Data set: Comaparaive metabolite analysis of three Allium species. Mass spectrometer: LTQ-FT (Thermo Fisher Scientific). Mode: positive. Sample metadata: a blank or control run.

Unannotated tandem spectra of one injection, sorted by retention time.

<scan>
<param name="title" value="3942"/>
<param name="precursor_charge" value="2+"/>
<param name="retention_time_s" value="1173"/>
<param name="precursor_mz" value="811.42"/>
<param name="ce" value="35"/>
<mass>666.12 679.89 680.53 722.61 736.61 737.56 788.14 801.75 1164.56 1165.62</mass>
<RelativeIntensity>0.103 0.245 0.265 0.125 1.000 0.146 0.158 0.077 0.182 0.091</RelativeIntensity>
</scan>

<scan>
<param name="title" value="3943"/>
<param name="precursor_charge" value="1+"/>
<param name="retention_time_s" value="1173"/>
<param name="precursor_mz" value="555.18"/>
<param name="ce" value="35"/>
<mass>356.11 371.11 371.94 467.28 508.93 519.80 536.12 537.20 540.29 542.98</mass>
<RelativeIntensity>0.247 0.566 1.000 0.271 0.269 0.209 0.427 0.238 0.434 0.228</RelativeIntensity>
</scan>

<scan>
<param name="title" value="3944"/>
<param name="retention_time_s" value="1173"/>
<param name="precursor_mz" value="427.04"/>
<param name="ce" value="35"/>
<mass>278.10 339.15 380.97 383.08 394.88 398.41 408.43 409.36 410.91 412.00</mass>
<RelativeIntensity>0.138 0.033 0.066 0.047 0.039 0.050 0.057 0.066 1.000 0.282</RelativeIntensity>
</scan>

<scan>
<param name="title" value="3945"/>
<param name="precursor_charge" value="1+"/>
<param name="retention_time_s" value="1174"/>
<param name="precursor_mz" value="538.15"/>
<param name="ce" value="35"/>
<mass>281.09 283.19 446.06 469.94 471.51 491.97 497.02 504.77 519.95 521.97</mass>
<RelativeIntensity>0.176 0.196 0.256 0.182 0.169 0.190 0.230 0.361 1.000 0.190</RelativeIntensity>
</scan>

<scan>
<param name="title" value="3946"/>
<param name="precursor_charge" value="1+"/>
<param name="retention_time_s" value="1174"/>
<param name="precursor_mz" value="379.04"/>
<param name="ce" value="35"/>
<mass>309.97 310.98</mass>
<RelativeIntensity>0.348 1.000</RelativeIntensity>
</scan>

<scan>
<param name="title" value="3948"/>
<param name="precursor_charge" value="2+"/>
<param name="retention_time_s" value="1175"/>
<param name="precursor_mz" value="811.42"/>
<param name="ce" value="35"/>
<mass>665.82 680.10 681.04 722.41 736.58 737.51 787.86 788.64 1164.53 1165.53</mass>
<RelativeIntensity>0.107 0.474 0.097 0.090 1.000 0.191 0.114 0.125 0.153 0.114</RelativeIntensity>
</scan>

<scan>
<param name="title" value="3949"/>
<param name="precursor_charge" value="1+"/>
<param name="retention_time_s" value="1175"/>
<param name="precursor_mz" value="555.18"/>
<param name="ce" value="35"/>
<mass>370.95 371.99 509.02 510.59 511.77 519.87 537.14 538.24 539.13 542.84</mass>
<RelativeIntensity>0.586 1.000 0.227 0.250 0.125 0.114 0.301 0.266 0.117 0.163</RelativeIntensity>
</scan>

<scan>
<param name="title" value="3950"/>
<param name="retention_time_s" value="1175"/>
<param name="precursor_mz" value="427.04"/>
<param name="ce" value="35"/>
<mass>278.10 352.09 381.12 385.24 394.98 409.03 410.87 411.97 419.03 427.06</mass>
<RelativeIntensity>0.101 0.031 0.033 0.022 0.058 0.052 1.000 0.084 0.027 0.026</RelativeIntensity>
</scan>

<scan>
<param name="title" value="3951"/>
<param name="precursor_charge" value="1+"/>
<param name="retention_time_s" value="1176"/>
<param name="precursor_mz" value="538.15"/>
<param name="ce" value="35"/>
<mass>446.46 469.87 484.02 492.00 504.83 509.89 519.88 520.89 522.58 523.62</mass>
<RelativeIntensity>0.193 0.272 0.229 0.410 0.261 0.163 1.000 0.224 0.192 0.192</RelativeIntensity>
</scan>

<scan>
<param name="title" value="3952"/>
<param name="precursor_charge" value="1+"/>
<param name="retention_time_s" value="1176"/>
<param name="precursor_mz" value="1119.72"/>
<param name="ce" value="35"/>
<mass>1029.09 1045.21 1102.61</mass>
<RelativeIntensity>0.328 1.000 0.287</RelativeIntensity>
</scan>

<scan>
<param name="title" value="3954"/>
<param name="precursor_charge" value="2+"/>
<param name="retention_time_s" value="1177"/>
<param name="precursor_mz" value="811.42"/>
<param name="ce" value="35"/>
<mass>666.54 680.08 681.09 736.59 737.51 787.92 788.60 1065.44 1164.60 1165.61</mass>
<RelativeIntensity>0.083 0.514 0.081 1.000 0.174 0.135 0.107 0.083 0.182 0.114</RelativeIntensity>
</scan>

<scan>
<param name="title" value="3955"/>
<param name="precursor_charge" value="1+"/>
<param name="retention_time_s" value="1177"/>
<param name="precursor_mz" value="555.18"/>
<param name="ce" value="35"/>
<mass>356.12 371.20 372.02 508.41 509.24 536.93 538.13 540.07 541.05 542.79</mass>
<RelativeIntensity>0.265 0.489 1.000 0.252 0.216 0.410 0.249 0.312 0.187 0.274</RelativeIntensity>
</scan>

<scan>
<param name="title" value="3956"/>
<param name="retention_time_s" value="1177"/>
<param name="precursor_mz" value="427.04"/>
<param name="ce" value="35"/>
<mass>278.08 279.07 308.97 380.13 383.07 394.91 409.23 410.35 410.99 412.09</mass>
<RelativeIntensity>0.158 0.041 0.043 0.064 0.057 0.080 0.066 0.133 1.000 0.148</RelativeIntensity>
</scan>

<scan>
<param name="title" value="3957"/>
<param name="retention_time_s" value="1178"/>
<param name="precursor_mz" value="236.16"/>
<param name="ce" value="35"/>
<mass>86.10 87.09 151.03 166.08 221.17</mass>
<RelativeIntensity>0.360 0.175 0.086 1.000 0.024</RelativeIntensity>
</scan>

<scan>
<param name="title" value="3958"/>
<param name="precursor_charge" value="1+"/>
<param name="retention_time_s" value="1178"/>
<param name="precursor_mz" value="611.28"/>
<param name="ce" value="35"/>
<mass>195.16 366.25 397.21 398.23 399.23 437.07 448.19 449.21 450.30 578.29</mass>
<RelativeIntensity>0.113 0.108 0.437 1.000 0.151 0.141 0.456 0.957 0.186 0.300</RelativeIntensity>
</scan>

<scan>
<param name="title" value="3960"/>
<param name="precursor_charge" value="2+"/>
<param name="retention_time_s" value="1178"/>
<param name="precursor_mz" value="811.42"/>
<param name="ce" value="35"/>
<mass>666.03 680.07 680.98 722.69 736.58 737.54 787.86 788.56 1164.57 1165.56</mass>
<RelativeIntensity>0.143 0.471 0.096 0.114 1.000 0.215 0.103 0.156 0.195 0.106</RelativeIntensity>
</scan>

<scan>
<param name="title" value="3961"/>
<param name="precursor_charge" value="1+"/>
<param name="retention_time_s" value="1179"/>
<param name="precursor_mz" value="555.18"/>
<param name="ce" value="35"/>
<mass>370.88 371.97 508.74 519.35 535.02 537.00 539.73 540.64 543.06 548.72</mass>
<RelativeIntensity>0.373 1.000 0.479 0.219 0.202 0.668 0.218 0.201 0.282 0.226</RelativeIntensity>
</scan>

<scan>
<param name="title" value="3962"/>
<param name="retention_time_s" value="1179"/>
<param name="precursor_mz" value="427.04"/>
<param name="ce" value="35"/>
<mass>278.18 380.92 383.02 384.06 395.00 403.80 409.07 410.97 412.04 417.47</mass>
<RelativeIntensity>0.194 0.043 0.055 0.033 0.042 0.028 0.054 1.000 0.171 0.032</RelativeIntensity>
</scan>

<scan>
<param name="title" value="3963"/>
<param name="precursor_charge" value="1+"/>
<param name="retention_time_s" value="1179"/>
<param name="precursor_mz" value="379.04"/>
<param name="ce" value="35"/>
<mass>310.01 311.00</mass>
<RelativeIntensity>0.327 1.000</RelativeIntensity>
</scan>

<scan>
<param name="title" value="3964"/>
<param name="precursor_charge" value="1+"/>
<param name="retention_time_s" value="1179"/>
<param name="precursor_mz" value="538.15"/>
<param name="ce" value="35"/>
<mass>281.10 283.16 446.15 491.97 506.18 519.31 519.98 521.81 523.06 526.23</mass>
<RelativeIntensity>0.236 0.148 0.159 0.229 0.153 0.103 1.000 0.188 0.169 0.148</RelativeIntensity>
</scan>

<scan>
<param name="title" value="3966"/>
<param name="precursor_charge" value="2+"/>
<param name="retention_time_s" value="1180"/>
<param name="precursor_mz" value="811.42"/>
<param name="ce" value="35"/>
<mass>666.55 680.10 681.08 722.60 736.62 737.54 788.13 793.21 1164.57 1165.56</mass>
<RelativeIntensity>0.070 0.443 0.074 0.120 1.000 0.148 0.173 0.074 0.154 0.093</RelativeIntensity>
</scan>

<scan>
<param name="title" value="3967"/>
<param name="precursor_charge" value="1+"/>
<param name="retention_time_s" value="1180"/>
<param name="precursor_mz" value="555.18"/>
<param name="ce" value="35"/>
<mass>370.90 372.02 467.56 508.81 534.56 536.39 537.14 538.12 539.37 542.90</mass>
<RelativeIntensity>0.295 1.000 0.169 0.292 0.218 0.198 0.153 0.182 0.199 0.232</RelativeIntensity>
</scan>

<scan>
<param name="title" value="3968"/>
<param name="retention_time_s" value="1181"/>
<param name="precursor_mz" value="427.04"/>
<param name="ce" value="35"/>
<mass>278.22 365.98 380.44 383.10 394.94 396.02 399.09 409.39 410.94 412.03</mass>
<RelativeIntensity>0.132 0.040 0.044 0.054 0.072 0.044 0.043 0.041 1.000 0.182</RelativeIntensity>
</scan>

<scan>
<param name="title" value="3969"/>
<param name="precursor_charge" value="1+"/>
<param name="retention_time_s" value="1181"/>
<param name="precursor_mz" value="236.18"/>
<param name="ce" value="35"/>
<mass>86.12 87.15 151.11 166.11 221.13</mass>
<RelativeIntensity>0.330 0.189 0.098 1.000 0.032</RelativeIntensity>
</scan>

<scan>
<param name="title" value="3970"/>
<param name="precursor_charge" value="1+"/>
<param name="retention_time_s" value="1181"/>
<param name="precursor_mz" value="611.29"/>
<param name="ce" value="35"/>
<mass>195.19 366.22 397.22 398.25 399.33 437.23 448.17 449.18 450.22 578.24</mass>
<RelativeIntensity>0.124 0.113 0.391 0.960 0.128 0.122 0.401 1.000 0.187 0.231</RelativeIntensity>
</scan>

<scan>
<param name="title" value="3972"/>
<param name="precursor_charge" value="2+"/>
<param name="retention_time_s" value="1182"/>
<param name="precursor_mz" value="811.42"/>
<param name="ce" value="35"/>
<mass>666.14 679.85 680.57 722.64 736.60 737.51 788.07 793.11 1164.55 1165.54</mass>
<RelativeIntensity>0.119 0.306 0.281 0.124 1.000 0.176 0.163 0.081 0.187 0.099</RelativeIntensity>
</scan>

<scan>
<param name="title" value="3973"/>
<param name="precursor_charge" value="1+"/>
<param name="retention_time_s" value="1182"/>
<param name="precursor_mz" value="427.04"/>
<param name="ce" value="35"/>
<mass>278.12 366.15 381.04 382.75 385.15 394.90 399.25 410.95 411.96 412.80</mass>
<RelativeIntensity>0.112 0.031 0.029 0.091 0.026 0.053 0.026 1.000 0.182 0.039</RelativeIntensity>
</scan>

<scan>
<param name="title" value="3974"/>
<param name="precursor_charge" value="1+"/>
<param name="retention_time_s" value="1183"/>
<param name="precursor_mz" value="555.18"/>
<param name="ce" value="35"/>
<mass>356.20 370.83 371.85 508.93 519.92 526.79 535.21 536.53 538.40 539.92</mass>
<RelativeIntensity>0.240 0.385 1.000 0.207 0.193 0.144 0.117 0.201 0.120 0.291</RelativeIntensity>
</scan>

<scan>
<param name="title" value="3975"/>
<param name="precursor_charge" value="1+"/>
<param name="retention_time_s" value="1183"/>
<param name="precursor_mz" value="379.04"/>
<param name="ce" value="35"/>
<mass>309.98 310.96</mass>
<RelativeIntensity>0.349 1.000</RelativeIntensity>
</scan>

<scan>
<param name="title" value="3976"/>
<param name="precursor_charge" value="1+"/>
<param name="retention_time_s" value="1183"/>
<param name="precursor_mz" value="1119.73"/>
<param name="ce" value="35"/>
<mass>969.02 1073.65 1083.84 1101.29 1104.84</mass>
<RelativeIntensity>0.435 0.282 0.609 1.000 0.543</RelativeIntensity>
</scan>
